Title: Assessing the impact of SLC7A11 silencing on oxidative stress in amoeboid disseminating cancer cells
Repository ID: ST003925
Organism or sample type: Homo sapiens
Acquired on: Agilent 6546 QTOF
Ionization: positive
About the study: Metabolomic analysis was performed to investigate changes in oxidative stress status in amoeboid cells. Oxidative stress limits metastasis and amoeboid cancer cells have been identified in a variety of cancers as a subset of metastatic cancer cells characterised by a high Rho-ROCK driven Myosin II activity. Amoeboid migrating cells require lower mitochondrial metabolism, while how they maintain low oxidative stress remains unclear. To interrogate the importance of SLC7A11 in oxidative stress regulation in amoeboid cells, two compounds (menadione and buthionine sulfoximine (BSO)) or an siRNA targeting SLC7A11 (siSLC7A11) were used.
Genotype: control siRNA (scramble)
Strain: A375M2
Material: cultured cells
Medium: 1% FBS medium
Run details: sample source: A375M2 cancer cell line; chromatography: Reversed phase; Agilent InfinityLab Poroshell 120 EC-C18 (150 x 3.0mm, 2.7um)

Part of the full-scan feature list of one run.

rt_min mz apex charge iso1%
16.83 546.350 8.2e3 - -
16.83 927.670 6.8e3 1 64
16.83 355.243 5.1e3 - -
16.83 282.277 4.5e3 - -
16.83 464.382 4.5e3 - -
16.85 531.107 4.5e3 - -
16.86 237.110 2.4e4 1 16
16.86 209.116 2.2e4 1 18
16.86 515.280 2.0e4 1 37
16.86 349.132 9.3e3 - -
16.86 228.267 8.8e3 - -
16.86 349.140 7.1e3 - -
16.86 293.068 7.0e3 - -
16.86 525.094 6.1e3 - -
16.86 423.134 5.2e3 - -
16.86 553.091 4.9e3 - -
16.86 293.172 4.6e3 - -
16.90 322.328 1.2e4 - -
16.90 232.110 7.4e3 - -
16.90 252.267 6.8e3 - -
16.90 339.917 4.7e3 - -
16.91 342.371 1.6e4 1 24
16.91 256.262 1.2e4 - -
16.91 339.896 5.3e3 - -
16.91 250.252 5.1e3 - -
16.91 340.580 5.1e3 2 61
16.91 240.267 5.0e3 - -
16.91 621.412 4.9e3 - -
16.91 339.940 4.8e3 - -
16.91 340.108 4.5e3 - -
16.91 339.807 4.5e3 - -
16.93 308.293 2.0e4 1 26
16.93 339.577 1.8e4 2 23
16.93 290.282 1.6e4 1 28
16.93 339.688 1.2e4 1 29
16.93 339.664 1.2e4 - -
16.93 224.236 7.7e3 - -
16.93 713.639 7.5e3 - -
16.93 268.298 7.4e3 - -
16.93 339.784 4.9e3 3 88
